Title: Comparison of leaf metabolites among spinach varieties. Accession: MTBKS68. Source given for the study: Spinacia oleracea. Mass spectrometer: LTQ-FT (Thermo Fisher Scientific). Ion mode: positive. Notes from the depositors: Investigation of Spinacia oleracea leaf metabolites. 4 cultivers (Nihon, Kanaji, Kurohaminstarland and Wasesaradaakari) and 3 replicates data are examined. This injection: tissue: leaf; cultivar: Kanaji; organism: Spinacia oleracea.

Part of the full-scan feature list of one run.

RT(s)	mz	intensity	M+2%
2882	373.746	9.2e3	-
2882	764.471	9.1e3	-
2882	589.245	8.4e3	-
2882	784.635	8.4e3	-
2882	626.461	6.5e3	-
2882	601.388	6.1e3	-
2882	643.569	5.4e3	-
2882	376.023	4.9e3	-
2884	806.544	2.7e4	-
2884	307.227	1.7e4	-
2884	374.256	1.2e4	-
2884	1125.538	1.2e4	-
2884	758.991	1.1e4	-
2884	1071.860	1.0e4	-
2886	864.585	3.9e4	-
2886	585.469	3.2e4	-
2886	381.036	1.9e4	-
2886	300.714	1.6e4	-
2886	188.019	1.3e4	-
2886	292.729	9.5e3	-
2886	1390.093	6.7e3	-
2886	748.450	5.9e3	-
2887	567.441	4.7e4	-
2887	729.495	2.6e4	-
2887	292.722	1.1e4	-
2887	293.228	1.0e4	-
2887	587.469	7.2e3	-
2887	586.501	4.5e3	-
2889	1494.005	3.5e4	49
2889	909.559	2.4e4	-
2889	831.575	1.7e4	-
2889	778.515	1.3e4	-
2889	373.746	8.6e3	-
2889	789.781	8.3e3	-
2889	1042.786	8.3e3	-
2889	747.550	6.5e3	-
2891	393.229	3.4e4	-
2891	236.184	3.1e4	-
2891	792.564	2.7e4	-
2891	817.559	2.7e4	-
